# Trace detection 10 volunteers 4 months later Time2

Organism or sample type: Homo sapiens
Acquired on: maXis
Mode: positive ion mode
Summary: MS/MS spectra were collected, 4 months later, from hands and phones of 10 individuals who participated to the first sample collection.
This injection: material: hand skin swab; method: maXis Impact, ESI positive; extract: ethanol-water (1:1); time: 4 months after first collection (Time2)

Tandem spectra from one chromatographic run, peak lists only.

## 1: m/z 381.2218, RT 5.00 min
m/z (Th);relative abundance
100.995;13
117.098;17
123.117;13
135.057;11
135.078;11
135.099;12
137.990;15
155.073;13
171.143;13
176.894;11
177.122;14
223.108;10
262.900;12
263.084;15
276.254;17
294.173;16
297.188;12
299.178;12
300.263;13
307.120;16
329.251;13
361.229;12
362.191;12
365.197;10
365.284;11
379.176;11
379.210;11
381.219;100

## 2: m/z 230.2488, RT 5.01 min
m/z (Th);relative abundance
85.097;3
87.084;2
109.069;3
141.164;3
143.059;3
147.949;2
155.147;5
180.026;3
187.921;2
188.984;3
189.126;4
193.094;3
206.986;2
209.078;3
210.078;3
212.231;4
213.243;6
218.088;3
219.080;3
230.249;100

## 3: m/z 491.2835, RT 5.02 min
m/z (Th);relative abundance
127.108;7
136.084;8
141.072;8
161.098;8
171.139;13
175.117;11
210.834;8
222.145;7
225.113;8
233.074;10
284.757;8
307.189;8
316.202;10
351.215;8
352.201;9
376.197;10
387.213;8
397.033;8
405.076;8
423.171;7
425.754;7
437.242;8
441.063;7
478.763;7
480.263;7
489.264;13
489.334;13
491.284;100

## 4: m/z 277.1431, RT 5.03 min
m/z (Th);relative abundance
95.084;22
107.058;16
119.052;21
119.081;19
127.072;27
133.059;19
139.168;3
140.918;18
145.111;17
149.099;21
188.069;13
190.025;6
217.079;27
220.050;21
229.991;21
235.068;29
235.132;17
243.221;18
250.295;11
253.977;26
255.136;23
257.130;36
271.160;22
275.200;16
277.144;100

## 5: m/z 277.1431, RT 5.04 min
m/z (Th);relative abundance
109.063;32
133.073;32
135.117;32
144.992;40
152.944;34
152.988;22
165.982;33
199.156;21
203.181;31
211.989;29
212.941;38
213.100;29
217.070;29
227.178;23
230.943;25
231.139;29
232.182;25
233.047;33
236.186;8
240.201;20
255.088;31
257.120;25
277.141;100

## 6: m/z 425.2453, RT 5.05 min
m/z (Th);relative abundance
89.062;61
90.975;67
133.082;52
151.047;51
169.099;80
174.935;73
197.992;86
209.150;54
220.881;66
227.082;54
235.175;52
237.132;65
261.128;56
267.154;65
301.050;58
303.177;57
315.859;87
334.213;52
343.168;60
362.134;60
372.224;52
380.369;60
392.880;51
399.245;51
405.180;73
407.174;53
423.272;66
423.662;100

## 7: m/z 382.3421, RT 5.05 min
m/z (Th);relative abundance
115.077;30
125.130;31
140.146;26
143.017;34
149.133;28
173.989;34
195.032;26
219.139;33
259.164;26
268.219;26
283.120;38
284.257;27
296.711;31
297.113;28
301.219;33
308.237;26
310.304;43
313.176;30
315.120;32
324.204;30
330.288;27
339.345;28
348.290;74
354.235;27
364.273;26
365.318;56
380.242;52
382.348;100

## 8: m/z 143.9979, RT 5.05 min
m/z (Th);relative abundance
84.959;28
98.065;37
99.972;43
102.967;24
103.955;45
104.009;51
116.960;26
121.961;42
122.020;100
125.987;26
131.967;40
135.968;44
140.984;32
143.994;11

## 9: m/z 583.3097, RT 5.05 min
m/z (Th);relative abundance
89.056;52
154.085;57
171.098;68
188.110;53
273.025;73
273.193;51
287.082;50
292.864;51
297.106;52
298.115;54
307.192;54
312.166;51
321.176;67
337.097;54
356.156;52
365.916;60
409.704;51
412.225;58
520.154;53
521.303;56
525.483;58
557.955;77
565.319;67
567.326;60
573.295;51
580.339;100
581.311;91
581.353;75

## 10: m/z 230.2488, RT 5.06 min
m/z (Th);relative abundance
97.096;7
114.992;9
137.128;2
143.992;3
155.142;9
165.175;8
169.112;3
170.988;5
175.112;8
185.065;9
190.124;5
198.233;5
203.187;6
211.957;3
212.128;7
212.209;4
212.234;11
220.875;4
226.204;5
228.268;6
230.249;100

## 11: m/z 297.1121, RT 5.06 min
m/z (Th);relative abundance
108.088;20
109.104;34
137.100;30
142.934;75
153.161;33
165.124;27
167.115;23
201.000;21
201.107;44
213.080;25
215.183;28
220.875;28
230.112;30
237.117;22
239.240;57
251.948;21
255.238;29
257.250;26
261.222;20
262.949;29
270.859;20
275.126;41
276.909;26
277.198;24
280.228;21
281.211;34
287.140;43
297.112;100

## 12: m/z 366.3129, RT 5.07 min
m/z (Th);relative abundance
128.111;65
129.093;64
147.118;55
191.105;77
226.911;56
245.289;57
251.118;56
261.019;56
263.094;62
277.258;65
286.136;69
291.136;70
299.119;56
299.791;60
304.190;80
304.238;55
305.083;60
306.270;56
318.926;58
319.153;62
320.155;65
320.255;100
321.264;76
331.193;87
337.282;57
347.188;72
348.245;99
364.680;70

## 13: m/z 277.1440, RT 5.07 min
m/z (Th);relative abundance
132.136;16
141.091;55
149.106;65
150.144;47
197.052;16
198.948;80
202.260;35
203.056;74
211.989;64
217.076;47
220.984;70
223.096;92
229.992;64
230.956;91
235.130;77
235.165;100
246.132;65
273.104;51
273.140;76

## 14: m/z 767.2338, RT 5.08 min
m/z (Th);relative abundance
90.977;36
176.111;29
209.116;31
220.928;28
222.143;35
302.218;37
310.179;31
328.136;30
341.030;32
365.069;52
380.082;30
384.206;31
395.113;100
396.100;35
396.134;27
398.109;33
410.748;37
486.292;27
500.183;39
556.189;29
567.815;28
627.200;30
636.294;36
646.749;29
719.874;30
722.316;39
765.415;40
765.429;33

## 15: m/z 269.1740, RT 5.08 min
m/z (Th);relative abundance
107.089;4
109.017;3
139.053;5
155.140;4
177.090;5
193.058;6
199.091;6
202.787;1
203.178;4
212.070;3
213.106;5
215.101;5
216.127;6
220.878;4
245.900;4
247.304;3
248.121;4
250.182;4
251.235;5
253.077;3
256.078;5
261.118;2
267.154;4
269.174;100

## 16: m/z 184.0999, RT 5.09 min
m/z (Th);relative abundance
99.966;28
102.955;32
117.979;86
123.117;32
125.059;24
125.982;23
126.967;34
127.095;27
131.000;87
131.834;12
132.993;36
139.986;25
143.960;19
149.010;35
152.076;40
155.070;29
155.141;30
161.083;43
161.149;27
161.809;12
161.966;13
162.001;32
163.799;23
163.891;16
170.087;100
172.036;40
172.096;45
174.123;33

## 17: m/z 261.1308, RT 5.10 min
m/z (Th);relative abundance
119.080;18
133.089;18
135.120;4
135.140;2
190.959;16
202.147;14
221.034;18
231.097;22
249.094;19
261.129;100

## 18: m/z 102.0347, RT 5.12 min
m/z (Th);relative abundance
79.018;100
82.022;14
84.958;11
87.907;11
88.023;67
89.037;8
91.027;11
92.100;10
97.027;36
100.032;16

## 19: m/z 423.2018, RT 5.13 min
m/z (Th);relative abundance
123.117;3
132.874;3
151.076;4
171.155;4
196.212;3
205.117;3
211.025;5
216.929;3
231.055;4
231.094;3
261.180;5
284.196;5
297.157;6
301.067;3
316.174;4
317.665;4
324.347;3
329.240;3
351.939;3
393.196;5
402.170;3
405.257;3
417.772;4
419.062;4
421.216;6
421.260;4
421.336;4
423.199;100

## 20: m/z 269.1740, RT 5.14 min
m/z (Th);relative abundance
81.061;5
109.102;47
115.963;49
126.987;22
155.115;44
158.963;43
176.934;35
215.101;48
224.934;45
225.014;5
229.029;41
233.232;32
249.132;18
251.109;35
251.200;44
254.139;55
269.171;100

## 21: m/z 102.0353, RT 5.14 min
m/z (Th);relative abundance
75.011;18
78.994;28
79.017;100
80.014;17
84.959;16
85.112;9
87.019;14
88.023;97
89.024;21
91.030;19
97.029;36
100.054;5

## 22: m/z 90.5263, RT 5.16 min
m/z (Th);relative abundance
78.998;30
79.017;100
88.002;27
88.024;82
88.110;10

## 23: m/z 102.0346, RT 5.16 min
m/z (Th);relative abundance
79.018;100
79.881;4
82.026;8
82.917;3
84.961;15
88.023;82
91.025;9
92.003;8
92.090;3
93.947;6
97.005;8
97.031;63
98.898;3
100.029;15

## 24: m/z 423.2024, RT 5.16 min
m/z (Th);relative abundance
95.047;15
95.088;11
101.057;10
107.968;12
121.045;13
139.079;12
152.946;10
157.082;16
208.147;9
225.113;9
235.133;13
235.178;10
248.034;13
251.122;8
294.935;10
301.212;11
331.222;10
344.996;12
361.214;11
378.862;10
385.252;12
396.181;9
403.260;10
407.238;11
420.281;12
421.254;19
421.346;10
423.202;100

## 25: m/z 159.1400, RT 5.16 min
m/z (Th);relative abundance
89.060;29
90.975;22
97.031;45
97.993;41
103.076;31
104.862;11
114.977;39
118.974;11
134.012;4
139.932;41
159.142;100

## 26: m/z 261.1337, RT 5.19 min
m/z (Th);relative abundance
131.093;20
155.108;35
191.111;50
194.141;17
203.181;29
214.139;64
220.940;45
221.026;47
222.180;35
226.111;24
228.085;74
228.133;46
241.087;34
249.164;36
261.136;100

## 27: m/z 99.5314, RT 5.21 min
m/z (Th);relative abundance
83.986;33
88.000;28
88.022;100
97.009;51
98.012;78

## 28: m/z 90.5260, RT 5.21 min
m/z (Th);relative abundance
79.017;20
80.034;4
80.889;7
82.098;6
87.894;16
88.024;100
88.071;6

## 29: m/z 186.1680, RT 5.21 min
m/z (Th);relative abundance
85.101;13
96.040;16
112.036;12
114.097;15
115.097;13
119.984;7
121.067;11
122.088;20
125.980;14
128.107;36
129.111;17
136.103;14
139.116;12
142.121;18
143.160;9
143.956;6
143.995;11
145.954;15
153.018;12
153.065;12
155.078;14
164.131;14
168.138;28
170.061;9
170.157;9
174.036;12
179.983;9
186.166;100

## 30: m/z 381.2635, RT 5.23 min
m/z (Th);relative abundance
122.072;6
123.079;7
125.093;7
155.115;8
165.127;6
171.065;18
172.065;8
173.081;6
183.048;7
195.085;6
196.131;7
205.140;7
214.146;6
217.079;7
222.086;6
223.102;6
223.149;8
253.074;7
272.082;7
275.114;7
312.110;6
315.159;7
343.143;7
365.231;6
379.208;12
379.266;16
379.761;13
381.263;100

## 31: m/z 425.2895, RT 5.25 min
m/z (Th);relative abundance
127.042;2
128.023;2
135.117;2
157.012;2
171.137;2
201.005;2
211.092;2
214.153;3
215.091;19
216.097;2
216.118;2
217.105;5
219.115;2
237.820;3
279.246;3
299.047;2
321.240;3
325.111;2
356.400;2
362.168;2
368.398;2
370.188;2
401.180;2
404.184;3
405.144;2
423.214;6
423.258;2
425.289;100

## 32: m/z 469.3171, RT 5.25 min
m/z (Th);relative abundance
129.095;2
135.115;2
171.064;11
172.071;2
173.076;4
174.089;3
197.127;2
224.054;2
259.114;22
259.163;2
260.126;2
261.136;5
275.107;2
297.130;2
303.108;2
304.079;2
319.210;2
352.787;2
363.180;2
365.265;3
366.270;2
367.135;2
371.330;2
372.382;2
389.696;3
412.444;2
467.206;3
469.315;100

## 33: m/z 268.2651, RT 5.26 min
m/z (Th);relative abundance
95.084;17
98.983;18
110.977;18
135.085;27
142.054;27
144.836;31
152.998;25
158.991;17
160.997;23
169.050;22
172.062;22
173.939;25
193.182;19
209.150;23
211.205;17
212.114;23
219.101;22
227.079;20
227.256;19
229.213;24
236.086;28
245.093;71
249.148;18
251.200;22
252.084;23
254.100;29
260.123;17
268.263;100

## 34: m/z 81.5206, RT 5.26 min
m/z (Th);relative abundance
79.015;100

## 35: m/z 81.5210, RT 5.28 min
m/z (Th);relative abundance
79.015;100

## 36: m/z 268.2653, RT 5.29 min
m/z (Th);relative abundance
98.987;62
100.085;70
107.085;69
109.063;30
131.081;47
153.121;62
166.056;49
169.153;47
169.975;7
181.122;44
188.082;62
191.187;81
197.085;7
200.892;42
216.118;71
228.241;55
233.195;54
233.229;49
236.009;70
246.100;100
250.110;75
251.206;54
254.987;20
263.937;57

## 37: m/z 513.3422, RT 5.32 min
m/z (Th);relative abundance
89.058;4
171.062;5
215.087;9
239.089;4
259.116;15
260.116;3
261.130;4
303.139;31
304.152;7
305.165;5
312.131;4
363.248;3
383.676;3
414.256;3
442.765;3
453.303;5
454.373;3
477.562;4
480.323;3
498.310;3
501.126;3
501.260;3
510.364;3
510.814;3
511.260;3
511.320;5
511.364;3
513.341;100

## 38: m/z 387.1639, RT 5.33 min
m/z (Th);relative abundance
89.062;23
127.077;28
136.923;57
154.935;26
179.983;28
183.118;32
183.142;27
290.851;23
311.119;37
324.124;40
325.120;33
327.185;23
341.131;100
342.134;46
342.164;33
343.147;26
344.872;34
346.138;26
353.239;26
356.659;24
359.144;34
360.145;38
364.141;79
366.185;25
372.324;27
376.228;32
384.811;24
385.159;27

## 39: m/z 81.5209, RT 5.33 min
m/z (Th);relative abundance
79.020;100

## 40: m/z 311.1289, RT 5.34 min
m/z (Th);relative abundance
85.102;3
97.064;2
97.101;3
99.031;3
125.090;2
139.079;2
141.090;3
142.938;11
160.953;3
161.068;5
166.197;3
171.108;3
177.124;3
182.991;3
195.098;3
211.204;2
219.201;2
268.263;11
280.111;3
282.233;2
288.115;2
289.139;3
298.249;2
299.157;3
305.768;2
309.136;3
309.195;2
311.128;100

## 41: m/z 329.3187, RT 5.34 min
m/z (Th);relative abundance
87.047;5
99.082;7
120.953;5
139.044;4
143.062;8
149.138;5
167.081;4
211.209;6
212.203;5
230.943;4
243.066;5
259.192;5
266.887;4
268.263;100
269.267;15
269.322;7
270.273;4
286.287;4
289.160;6
293.218;6
298.156;7
310.165;6
313.165;6
320.267;4
320.687;5
327.095;5
327.217;5
329.318;69

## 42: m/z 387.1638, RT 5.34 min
m/z (Th);relative abundance
136.922;76
143.105;15
154.108;21
154.931;32
161.978;15
171.104;26
190.952;31
200.036;18
228.136;17
231.058;15
243.163;17
260.139;19
289.055;16
295.145;27
300.201;16
305.111;20
323.119;19
327.106;17
339.191;19
341.129;100
359.141;45
359.189;15
364.144;50
368.715;15
375.194;19
382.159;38
384.156;15
385.300;17

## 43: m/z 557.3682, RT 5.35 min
m/z (Th);relative abundance
125.094;6
189.104;5
193.124;5
216.138;6
219.139;6
223.072;6
223.125;5
259.120;13
261.131;6
289.139;5
303.141;32
304.146;17
305.163;6
309.027;6
311.119;5
319.174;5
321.147;5
336.217;5
341.224;5
347.166;8
515.313;7
517.072;5
542.346;5
548.350;6
555.293;5
555.337;6
555.834;5
557.365;100

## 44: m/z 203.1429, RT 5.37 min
m/z (Th);relative abundance
96.088;18
128.946;10
143.012;19
143.994;28
150.053;24
152.157;11
161.963;19
174.002;12
185.111;21
193.116;26
199.080;21
203.143;100

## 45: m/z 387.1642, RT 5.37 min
m/z (Th);relative abundance
109.100;24
111.084;20
115.080;27
136.922;80
153.089;21
154.933;20
163.115;20
172.944;21
179.975;20
210.904;21
225.152;20
242.920;21
277.201;21
305.109;26
305.142;21
323.122;33
323.248;21
324.121;39
325.204;19
341.133;100
342.089;21
342.134;26
345.117;24
348.176;19
359.142;51
364.151;50
384.699;22
385.335;19

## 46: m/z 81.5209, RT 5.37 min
m/z (Th);relative abundance
79.016;100
79.038;68
79.522;51

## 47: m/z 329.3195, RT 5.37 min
m/z (Th);relative abundance
95.088;11
107.068;9
107.089;12
113.094;10
127.126;7
138.965;11
179.180;10
186.913;11
193.127;11
205.089;12
227.073;13
243.019;8
245.127;8
259.135;13
268.263;100
269.155;6
269.267;12
270.122;8
270.270;8
282.290;10
289.141;8
289.983;11
291.122;6
298.160;10
313.211;9
327.209;10
327.347;10
329.315;56

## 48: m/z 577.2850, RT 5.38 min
m/z (Th);relative abundance
139.116;16
146.094;17
149.131;13
159.081;14
165.088;15
171.098;15
188.096;14
221.135;16
241.044;13
311.129;100
312.130;28
329.724;13
332.208;18
333.170;16
356.152;14
356.227;17
363.203;16
366.331;13
368.234;16
404.692;15
475.260;15
490.249;14
521.271;18
540.336;14
553.318;19
574.735;14
575.289;15
575.470;22

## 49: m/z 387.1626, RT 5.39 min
m/z (Th);relative abundance
90.096;26
114.148;23
136.921;55
154.934;30
161.141;29
172.938;23
174.188;23
197.997;29
210.886;26
225.074;22
271.206;23
272.829;28
273.087;23
300.929;22
305.111;36
323.120;38
324.121;35
324.153;23
324.307;22
341.128;100
344.186;26
347.150;26
359.140;27
359.204;27
364.142;27
366.148;25
377.153;27
385.297;40

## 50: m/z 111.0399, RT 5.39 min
m/z (Th);relative abundance
79.017;60
87.004;50
88.002;63
88.024;52
97.027;100
97.952;31
97.999;47
99.013;40
100.009;48
100.032;48
102.038;45
102.082;49
109.034;79

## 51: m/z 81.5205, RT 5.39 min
m/z (Th);relative abundance
79.019;100
